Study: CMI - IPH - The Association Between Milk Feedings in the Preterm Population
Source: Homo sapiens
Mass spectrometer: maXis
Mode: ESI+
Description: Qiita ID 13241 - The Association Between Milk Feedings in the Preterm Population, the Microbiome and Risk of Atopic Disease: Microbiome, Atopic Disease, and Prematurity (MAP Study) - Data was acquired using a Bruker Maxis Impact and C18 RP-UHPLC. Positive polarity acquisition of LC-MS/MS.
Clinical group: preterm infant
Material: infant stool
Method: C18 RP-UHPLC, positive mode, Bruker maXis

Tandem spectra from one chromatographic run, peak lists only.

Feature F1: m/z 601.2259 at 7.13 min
(601.2257,1000), (480.1882,60), (479.1850,185), (381.1075,222), (341.3170,74), (283.2732,193), (265.2620,211), (247.2508,155), (233.0868,255), (153.1328,55)

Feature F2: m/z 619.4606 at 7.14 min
(619.4606,1000), (617.4440,97), (617.3906,25), (558.0361,58), (540.0239,170), (478.0060,74), (476.0109,44), (456.0036,34), (413.9910,25), (393.9847,33)

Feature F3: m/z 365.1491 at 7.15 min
(365.1478,1000), (362.7455,312), (362.2461,124), (321.1341,120), (277.1077,144), (251.0902,139), (243.1111,83), (207.0602,186), (189.0502,129), (145.0226,89)

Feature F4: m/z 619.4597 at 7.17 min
(619.4595,1000), (617.4434,39), (558.0346,36), (540.0237,116), (478.0051,41), (476.0079,20), (456.0022,18), (415.9877,17), (413.9908,15), (393.9832,27)

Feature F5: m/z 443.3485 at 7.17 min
(443.3490,1000), (441.3339,151), (387.1711,13), (177.1165,6), (89.0619,7)

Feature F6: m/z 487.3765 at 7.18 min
(487.3762,1000), (485.3609,101), (133.0903,7)

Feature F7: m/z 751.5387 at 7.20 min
(751.5381,1000), (749.5183,6), (749.4616,6), (748.9657,5), (748.4592,7), (133.0893,9)

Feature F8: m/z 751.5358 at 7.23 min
(751.5362,1000)

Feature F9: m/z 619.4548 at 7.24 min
(619.4548,1000), (558.0293,20), (540.0198,60), (478.0019,26), (476.0055,13), (455.9998,13), (415.9833,9), (413.9879,9), (393.9804,15), (321.2479,14)

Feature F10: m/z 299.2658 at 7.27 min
(147.1210,257), (141.1311,986), (133.1047,310), (123.1201,616), (109.1043,534), (107.0882,441), (95.0884,691), (81.0727,1000), (79.0571,300), (71.0885,490)

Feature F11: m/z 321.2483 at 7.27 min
(321.2486,1000), (318.7144,101), (251.0846,70), (233.1143,64), (233.0758,66), (219.1326,68), (207.0595,81), (189.0480,105), (181.0425,63), (121.1041,65)

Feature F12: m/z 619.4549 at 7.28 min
(619.4547,1000), (558.0320,17), (540.0197,47), (478.0009,18), (322.2517,103), (321.2482,482)
